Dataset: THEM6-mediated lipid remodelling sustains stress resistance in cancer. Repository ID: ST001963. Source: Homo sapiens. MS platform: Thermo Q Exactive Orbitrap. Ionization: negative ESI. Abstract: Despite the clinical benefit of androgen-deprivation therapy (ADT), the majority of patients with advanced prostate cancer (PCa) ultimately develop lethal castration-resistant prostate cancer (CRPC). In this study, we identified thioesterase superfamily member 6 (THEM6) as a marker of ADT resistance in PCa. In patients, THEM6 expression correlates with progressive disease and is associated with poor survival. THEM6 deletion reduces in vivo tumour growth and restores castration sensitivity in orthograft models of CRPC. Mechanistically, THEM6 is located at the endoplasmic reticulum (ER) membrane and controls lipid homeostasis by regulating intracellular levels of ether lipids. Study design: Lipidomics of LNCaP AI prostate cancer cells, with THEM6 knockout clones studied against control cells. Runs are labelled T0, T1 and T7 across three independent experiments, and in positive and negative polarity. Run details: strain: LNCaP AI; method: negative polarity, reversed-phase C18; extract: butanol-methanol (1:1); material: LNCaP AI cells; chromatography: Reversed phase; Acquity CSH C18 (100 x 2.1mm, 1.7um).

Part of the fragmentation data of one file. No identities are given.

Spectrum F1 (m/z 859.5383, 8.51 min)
843.548;8
751.673;5
701.512;19
437.267;8
419.257;25
283.265;100
281.249;49
152.996;35
96.970;6
78.959;11

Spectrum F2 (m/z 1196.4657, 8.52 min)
1080.472;7
689.690;7
586.242;7
576.022;7
443.520;7
361.939;6
314.904;12
216.929;100
198.918;57
96.970;36

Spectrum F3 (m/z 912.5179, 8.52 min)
468.914;4
450.863;4
261.251;4
194.946;16
176.936;15
154.085;4
96.970;100
78.959;28

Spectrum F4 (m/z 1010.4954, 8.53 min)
876.578;7
788.687;8
771.589;7
368.381;7
283.999;8
194.947;30
194.167;6
176.936;13
96.970;100
78.959;28

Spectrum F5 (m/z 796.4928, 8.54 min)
698.514;22
596.937;3
555.048;3
462.299;3
281.249;12
253.218;100
197.177;3

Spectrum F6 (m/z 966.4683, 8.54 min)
868.490;41
777.111;10
748.527;100
471.420;11
329.249;86
303.233;95
198.917;17
96.970;64
90.880;8
78.959;15

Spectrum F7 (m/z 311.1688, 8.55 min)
311.169;100
211.884;1
183.012;3
176.072;1
96.887;1
63.020;1

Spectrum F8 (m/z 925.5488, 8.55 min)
912.228;3
827.570;13
715.577;9
408.879;2
194.947;2
189.036;2
176.936;9
109.923;3
96.970;100
78.959;19

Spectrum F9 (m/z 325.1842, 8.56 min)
325.185;100
183.012;3
149.887;1

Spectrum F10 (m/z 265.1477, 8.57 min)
265.148;100
96.960;33

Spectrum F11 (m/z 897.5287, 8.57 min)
799.556;44
320.934;3
306.253;3
305.249;100
283.264;34
245.008;3
152.996;6
96.960;12

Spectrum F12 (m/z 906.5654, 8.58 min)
539.562;2
371.846;2
305.250;2
263.871;1
96.970;100
78.959;31

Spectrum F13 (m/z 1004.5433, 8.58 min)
983.312;3
574.945;3
539.425;3
194.946;5
176.936;15
123.131;3
96.970;100
78.959;23

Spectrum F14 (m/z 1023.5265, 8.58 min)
827.569;43
741.609;5
715.580;19
399.370;5
337.028;6
289.029;5
194.947;9
176.936;7
96.970;100
78.959;27

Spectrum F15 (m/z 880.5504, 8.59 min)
820.591;6
759.627;5
716.205;5
505.170;4
467.319;4
331.265;9
281.249;9
198.109;4
96.970;100
78.959;27

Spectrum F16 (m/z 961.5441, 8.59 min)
863.569;100
283.264;23
281.251;11
241.012;15
96.960;19
94.865;9

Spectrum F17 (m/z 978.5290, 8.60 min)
841.453;7
605.721;7
526.766;7
505.717;8
194.946;8
140.058;7
96.970;100
78.959;28

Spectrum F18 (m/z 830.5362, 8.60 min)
654.699;1
313.027;1
307.257;1
306.253;2
305.248;4
256.236;1
255.233;7
96.970;100
78.959;28

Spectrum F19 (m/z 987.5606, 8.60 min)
889.585;100
581.309;4
419.256;11
307.265;35
283.264;32
241.012;28
152.996;11
96.970;5
96.960;28
78.959;4

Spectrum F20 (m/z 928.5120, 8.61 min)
830.542;2
761.917;2
621.053;2
283.326;2
229.980;1
194.947;14
176.936;22
97.909;1
96.970;100
78.959;27

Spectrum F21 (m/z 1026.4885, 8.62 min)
830.537;11
768.148;2
605.285;2
198.919;3
194.946;23
176.936;20
143.968;2
96.970;100
78.959;28

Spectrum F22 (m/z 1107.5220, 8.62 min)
1017.017;2
889.586;100
581.311;7
419.256;8
307.265;23
297.037;3
283.265;18
241.012;15
223.001;3
152.996;3

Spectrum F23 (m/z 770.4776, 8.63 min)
672.502;23
656.654;2
436.284;2
253.217;100
154.983;2
115.856;2
96.970;2
72.890;2

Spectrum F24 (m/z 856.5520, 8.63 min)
796.579;3
307.255;3
306.252;4
305.249;4
282.253;1
281.247;6
255.232;1
96.970;100
78.959;27

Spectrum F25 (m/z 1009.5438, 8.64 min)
968.978;5
889.588;100
637.172;4
419.257;5
307.264;38
306.718;4
283.264;38
241.012;23
223.004;4
152.996;9

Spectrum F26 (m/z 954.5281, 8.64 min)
856.555;3
794.660;1
281.249;2
194.946;13
176.936;20
96.970;100
78.959;27

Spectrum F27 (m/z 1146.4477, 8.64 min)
615.066;8
581.355;8
515.981;8
316.381;10
216.929;100
198.918;49
96.969;31

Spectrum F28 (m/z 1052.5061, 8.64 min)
1037.026;2
1025.549;2
856.550;12
744.557;2
733.614;1
238.963;1
194.946;19
176.936;25
96.970;100
78.959;34

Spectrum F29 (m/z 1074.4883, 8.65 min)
1029.472;3
544.598;3
314.904;5
223.794;3
216.929;100
198.918;66
194.948;3
176.936;5
96.970;56
78.959;22

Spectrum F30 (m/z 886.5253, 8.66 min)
788.547;19
701.515;49
437.268;13
419.258;39
417.243;6
283.265;100
281.249;31
152.996;44
96.970;3
78.959;18

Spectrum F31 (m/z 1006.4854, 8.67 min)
883.352;23
810.533;100
788.550;64
770.822;20
701.516;34
516.661;17
419.256;36
283.263;94
281.247;26
152.996;30

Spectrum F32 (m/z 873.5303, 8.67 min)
776.558;3
775.553;50
419.257;3
309.279;2
283.265;33
282.251;3
281.249;100
152.996;7
112.986;8
96.960;5

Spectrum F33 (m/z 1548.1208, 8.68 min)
1226.329;5
788.547;66
701.515;93
606.572;5
437.268;27
419.256;56
417.240;8
283.264;100
281.248;39
152.996;32

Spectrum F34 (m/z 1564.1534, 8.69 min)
804.583;2
745.560;3
744.558;86
480.313;5
282.252;1
281.249;100
255.260;1
255.233;38
224.070;1
168.043;1

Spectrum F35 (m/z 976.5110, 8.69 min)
554.571;5
284.100;5
278.084;5
264.316;5
220.893;5
216.929;80
198.918;100
96.970;85
78.959;28
70.059;4

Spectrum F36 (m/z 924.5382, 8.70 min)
753.712;3
172.997;2
164.957;65
140.056;2
96.970;100
78.959;14

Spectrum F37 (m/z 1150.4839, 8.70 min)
1017.766;15
516.150;13
513.843;13
194.947;16
176.936;21
175.946;12
157.802;11
96.970;100

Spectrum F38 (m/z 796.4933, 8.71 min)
698.516;28
462.300;3
436.284;9
416.754;2
281.248;20
280.236;3
279.233;100
255.232;5
253.218;53
78.959;4

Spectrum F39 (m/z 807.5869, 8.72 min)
747.566;36
746.566;9
284.259;11
283.255;54
282.252;100
281.249;67
257.239;17
256.237;38
255.234;27
168.043;5

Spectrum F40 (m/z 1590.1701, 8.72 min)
1213.742;4
849.689;4
770.574;33
744.556;34
489.667;4
480.310;3
455.011;3
425.567;4
281.249;100
255.233;22

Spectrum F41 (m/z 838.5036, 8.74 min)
811.837;2
751.526;2
740.529;26
452.278;7
305.249;100
283.265;2
255.233;38
196.040;2
140.012;2
96.970;3

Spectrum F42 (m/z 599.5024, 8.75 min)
61.988;100

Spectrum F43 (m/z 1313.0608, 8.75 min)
1137.376;8
1119.919;9
775.551;97
746.019;7
744.997;7
387.925;7
381.724;7
283.265;31
281.249;100
147.091;7

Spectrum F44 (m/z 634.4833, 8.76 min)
498.387;1
256.041;1
247.025;1
228.227;1
96.970;100
96.960;38
95.976;2
78.959;26

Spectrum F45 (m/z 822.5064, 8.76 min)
724.526;19
462.299;6
281.249;17
279.233;100
244.261;3
218.768;3
91.061;3
91.050;2
63.889;2
61.988;4

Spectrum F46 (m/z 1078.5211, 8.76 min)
882.568;17
828.885;3
677.424;3
505.901;3
194.946;25
176.936;21
96.970;100
78.959;42

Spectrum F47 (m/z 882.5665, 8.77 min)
281.249;4
96.970;100
78.959;28

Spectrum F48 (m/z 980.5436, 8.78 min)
882.567;4
281.249;3
194.947;10
176.936;17
96.970;100
91.018;1
78.959;30

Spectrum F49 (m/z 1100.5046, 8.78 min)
647.226;5
490.164;5
437.197;5
299.022;5
216.928;100
198.918;67
166.142;5
96.970;47
78.959;24

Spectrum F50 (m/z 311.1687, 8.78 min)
311.169;100
244.220;1
211.923;1
190.835;1
183.013;1
149.848;1

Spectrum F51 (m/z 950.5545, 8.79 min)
929.426;6
796.077;5
541.703;5
164.957;57
129.073;4
96.970;100
79.982;4
78.959;18

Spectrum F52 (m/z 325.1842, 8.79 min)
325.185;100
272.037;1
169.966;1
134.176;2
104.985;1

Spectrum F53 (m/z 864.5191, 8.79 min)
766.542;27
478.295;5
305.249;100
283.264;4
281.249;43
196.038;2
152.996;4
140.011;4
96.970;2
78.959;2

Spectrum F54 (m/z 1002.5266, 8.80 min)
612.510;7
471.215;7
457.165;6
377.220;7
216.929;81
198.918;100
192.819;7
118.957;8
96.970;93
78.959;42

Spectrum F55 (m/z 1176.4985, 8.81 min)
1108.104;11
970.712;8
882.562;46
835.449;9
821.254;9
528.724;9
196.071;7
194.947;34
176.936;28
96.969;100

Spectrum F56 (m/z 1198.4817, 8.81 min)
377.750;3
338.943;3
314.906;13
216.949;4
216.929;100
198.918;59
182.927;3
176.936;4
141.941;3
96.969;37

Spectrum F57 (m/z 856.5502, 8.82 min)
281.250;4
255.234;1
96.970;100
78.959;28

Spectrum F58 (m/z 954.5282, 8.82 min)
890.499;2
856.551;6
597.631;1
504.366;2
281.248;2
194.946;13
176.936;17
96.970;100
91.116;1
78.959;25

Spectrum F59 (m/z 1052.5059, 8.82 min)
944.599;3
856.550;14
231.958;2
194.947;25
176.936;21
159.070;2
121.010;3
96.970;100
78.959;31

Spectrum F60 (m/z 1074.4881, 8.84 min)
775.877;9
610.664;9
478.863;10
392.843;9
349.824;9
216.928;100
198.917;72
190.923;8
96.970;43
78.959;14
